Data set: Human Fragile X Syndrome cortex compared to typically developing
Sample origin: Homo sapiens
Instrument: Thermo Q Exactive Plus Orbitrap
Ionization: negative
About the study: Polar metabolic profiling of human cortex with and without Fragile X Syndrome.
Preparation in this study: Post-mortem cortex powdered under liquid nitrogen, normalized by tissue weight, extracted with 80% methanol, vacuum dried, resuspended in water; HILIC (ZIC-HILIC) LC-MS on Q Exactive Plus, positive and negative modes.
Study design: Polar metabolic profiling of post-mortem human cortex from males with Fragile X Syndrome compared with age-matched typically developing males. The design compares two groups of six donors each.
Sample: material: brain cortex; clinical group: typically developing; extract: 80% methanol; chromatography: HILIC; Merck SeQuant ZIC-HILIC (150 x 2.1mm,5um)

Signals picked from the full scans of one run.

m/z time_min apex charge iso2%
78.958 9.87 2.0e7 - -
116.070 9.87 1.2e6 - -
238.977 9.90 5.9e5 1 1
133.013 9.92 4.3e7 1 1
89.023 9.92 1.1e7 - -
357.000 9.92 3.7e5 - -
275.022 9.92 1.2e6 1 -
445.053 9.92 4.8e5 1 3
505.989 9.92 3.7e5 - -
115.002 9.94 5.5e6 1 1
334.880 9.94 8.5e5 1 4
71.012 9.94 4.4e5 - -
333.059 9.96 4.3e6 1 -
254.913 9.97 1.8e6 - -
236.902 9.97 1.5e6 - -
289.033 9.99 2.6e6 1 2
565.048 9.99 1.5e6 1 5
560.141 9.99 5.2e5 1 5
93.033 10.01 1.4e6 - -
174.040 10.01 1.0e6 - -
102.055 10.01 5.8e5 1 -
285.019 10.01 5.8e5 1 -
321.063 10.03 5.4e6 1 3
130.086 10.03 2.6e6 - -
174.946 10.03 2.4e6 - -
320.067 10.03 1.4e6 - -
272.000 10.03 1.3e6 1 5
116.070 10.03 1.2e6 - -
112.050 10.03 1.1e6 - -
87.007 10.03 7.1e5 - -
193.035 10.03 4.4e5 - -
90.026 10.03 4.0e5 - -
277.033 10.04 3.3e6 1 3
96.968 10.06 1.5e7 - -
395.064 10.06 8.9e5 1 4
234.913 10.06 4.4e5 - -
89.023 10.08 9.5e6 - -
203.067 10.08 1.8e6 1 -
179.055 10.11 2.3e7 1 -
161.045 10.11 2.2e6 - -
367.105 10.13 5.0e6 1 3
146.045 10.13 1.3e6 1 -
359.120 10.13 1.2e6 1 3
366.109 10.13 1.2e6 - -
128.034 10.13 1.0e6 1 -
132.029 10.13 9.5e5 1 -
116.071 10.13 7.3e5 - -
76.969 10.13 6.7e5 - -
154.061 10.13 6.6e5 1 -
317.099 10.13 5.6e5 1 -
306.077 10.13 5.2e5 1 -
283.030 10.13 4.9e5 1 7
189.051 10.15 3.3e6 1 1
303.084 10.20 1.7e7 - -
89.023 10.20 9.0e6 - -
135.029 10.22 5.2e6 1 1
285.073 10.25 1.1e7 1 2
304.087 10.25 2.2e6 - -
102.055 10.25 6.8e5 - -
207.014 10.25 6.2e5 1 -
362.051 10.28 6.4e5 1 -
116.071 10.30 1.0e6 - -
425.081 10.30 4.5e6 1 8
401.061 10.37 1.1e6 1 3
106.040 10.37 4.7e5 - -
89.023 10.39 9.1e6 - -
184.985 10.39 1.0e6 1 2
112.050 10.39 9.6e5 - -
489.077 10.39 6.6e5 1 4
563.114 10.39 4.4e5 1 6
607.175 10.39 4.0e5 1 7
205.035 10.46 1.3e6 - -
275.089 10.47 4.4e5 - -
78.958 10.54 1.3e6 - -
89.023 10.56 8.4e6 - -
289.068 10.56 1.2e6 1 2
271.058 10.56 8.5e5 1 -
260.078 10.59 3.9e5 1 -
78.958 10.61 1.2e6 - -
102.055 10.63 5.7e5 - -
89.023 10.66 8.4e6 - -
259.023 10.66 3.6e6 1 2
116.071 10.66 9.9e5 - -
106.040 10.71 5.3e5 - -
89.023 10.75 7.6e6 - -
236.023 10.78 1.3e6 1 5
611.146 10.80 1.1e6 1 -
261.073 10.88 8.6e5 1 2
243.062 10.88 5.4e5 1 -
112.050 10.90 1.1e6 - -
106.040 10.90 5.9e5 - -
89.023 10.93 7.4e6 - -
76.969 10.93 7.5e5 - -
247.057 10.93 8.9e5 1 2
229.046 10.95 6.3e5 1 2
102.055 11.00 5.3e5 - -
96.959 11.05 4.1e6 - -
129.018 11.07 4.1e5 - -
442.018 11.10 5.2e5 - -
89.023 11.12 6.6e6 - -
